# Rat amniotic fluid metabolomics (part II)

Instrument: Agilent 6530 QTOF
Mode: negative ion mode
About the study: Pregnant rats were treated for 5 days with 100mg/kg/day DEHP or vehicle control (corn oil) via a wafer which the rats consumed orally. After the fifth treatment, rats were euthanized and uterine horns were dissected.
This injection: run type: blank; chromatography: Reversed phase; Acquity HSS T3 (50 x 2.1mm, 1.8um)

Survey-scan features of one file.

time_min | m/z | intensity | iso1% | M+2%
22.55 | 988.714 | 2.1e3 | 62 | -
22.55 | 403.145 | 1.7e3 | - | -
22.55 | 433.295 | 1.7e3 | - | -
22.55 | 960.685 | 1.5e3 | - | -
22.55 | 841.586 | 1.5e3 | - | -
22.56 | 654.309 | 9.0e3 | 43 | -
22.56 | 844.570 | 5.1e3 | 48 | -
22.56 | 469.382 | 4.1e3 | 26 | -
22.56 | 580.364 | 3.1e3 | - | -
22.56 | 614.364 | 2.9e3 | - | -
22.56 | 867.599 | 2.3e3 | 70 | -
22.56 | 557.382 | 1.9e3 | - | -
22.56 | 940.663 | 1.9e3 | 59 | 39
22.56 | 906.542 | 1.7e3 | - | -
22.56 | 842.601 | 1.7e3 | - | -
22.56 | 548.300 | 1.6e3 | - | -
22.57 | 634.389 | 7.5e3 | 56 | -
22.57 | 817.587 | 7.1e3 | 48 | 59
22.57 | 609.366 | 6.8e3 | 47 | 54
22.57 | 507.434 | 6.3e3 | 35 | -
22.57 | 426.172 | 5.3e3 | 34 | -
22.57 | 374.116 | 4.4e3 | - | -
22.57 | 389.193 | 4.4e3 | - | -
22.57 | 597.409 | 3.6e3 | - | -
22.57 | 659.384 | 3.3e3 | 48 | -
22.57 | 606.360 | 3.1e3 | - | -
22.57 | 398.140 | 2.9e3 | 43 | -
22.57 | 440.151 | 2.6e3 | - | -
22.57 | 648.369 | 2.5e3 | 67 | -
22.57 | 473.320 | 2.3e3 | 40 | -
22.57 | 407.155 | 2.1e3 | - | -
22.57 | 599.343 | 2.1e3 | 49 | -
22.57 | 291.192 | 1.7e3 | - | -
22.57 | 349.207 | 1.7e3 | - | -
22.57 | 668.413 | 1.6e3 | - | -
22.57 | 114.934 | 1.5e3 | - | -
22.57 | 383.172 | 8.5e3 | 26 | -
22.57 | 101.935 | 7.7e3 | - | -
22.57 | 368.167 | 2.9e3 | - | -
22.57 | 379.157 | 2.5e3 | - | -
22.57 | 381.092 | 1.6e3 | - | -
22.58 | 382.145 | 6.0e3 | - | -
22.58 | 726.455 | 5.4e3 | 41 | -
22.58 | 457.348 | 3.2e3 | - | -
22.58 | 513.371 | 2.9e3 | - | -
22.58 | 486.384 | 2.7e3 | - | -
22.58 | 482.353 | 1.5e3 | - | -
22.59 | 542.339 | 8.9e3 | 34 | 32
22.59 | 464.335 | 5.6e3 | - | -
22.59 | 401.148 | 3.7e3 | 28 | -
22.59 | 451.164 | 3.6e3 | 30 | -
22.59 | 760.585 | 3.5e3 | 50 | -
22.59 | 694.426 | 2.7e3 | - | -
22.59 | 479.344 | 2.2e3 | - | -
22.59 | 269.214 | 1.4e3 | - | -
22.60 | 365.247 | 6.2e3 | 27 | -
22.60 | 620.356 | 3.9e3 | - | -
22.60 | 98.939 | 3.3e3 | - | -
22.60 | 375.275 | 2.9e3 | 23 | -
22.60 | 145.925 | 2.9e3 | - | -
22.60 | 391.122 | 2.4e3 | - | -
22.60 | 541.356 | 2.3e3 | - | -
22.60 | 495.386 | 2.0e3 | - | -
22.60 | 115.921 | 1.8e3 | - | -
22.60 | 341.145 | 1.8e3 | - | -
22.61 | 102.935 | 2.6e3 | - | -
22.61 | 136.892 | 2.4e3 | - | -
22.62 | 469.360 | 8.2e3 | 29 | -
22.62 | 285.243 | 2.8e3 | - | -
22.62 | 607.453 | 2.4e3 | - | -
22.62 | 353.274 | 1.9e3 | - | -
22.62 | 605.438 | 1.8e3 | - | -
22.62 | 68.996 | 1.4e3 | - | -
22.62 | 401.290 | 4.0e3 | - | -
22.62 | 704.339 | 3.3e3 | 33 | -
22.62 | 626.321 | 3.1e3 | - | -
22.62 | 766.306 | 2.8e3 | - | -
22.62 | 954.680 | 1.4e3 | 63 | -
22.63 | 698.321 | 5.6e3 | 36 | -
22.63 | 640.295 | 5.3e3 | - | -
22.63 | 450.304 | 3.3e3 | - | -
22.63 | 283.263 | 1.8e3 | - | -
22.64 | 508.348 | 5.8e3 | - | -
22.64 | 573.488 | 3.7e3 | - | -
22.64 | 548.295 | 2.8e3 | - | -
22.64 | 315.234 | 2.0e3 | - | -
22.64 | 370.144 | 1.7e3 | - | -
22.64 | 414.174 | 1.6e3 | - | -
22.65 | 548.300 | 2.7e3 | - | -
22.65 | 764.580 | 2.7e3 | - | -
22.65 | 287.223 | 2.3e3 | - | -
22.66 | 415.321 | 7.1e3 | 35 | -
22.66 | 385.332 | 5.7e3 | 32 | -
22.67 | 938.681 | 2.9e3 | 65 | 30
22.67 | 674.526 | 2.8e3 | - | -
22.67 | 825.511 | 1.6e3 | - | -
22.67 | 677.455 | 6.4e3 | - | -
22.67 | 283.247 | 5.4e3 | - | -
22.67 | 993.644 | 3.3e3 | - | -
22.68 | 649.519 | 1.1e4 | - | -
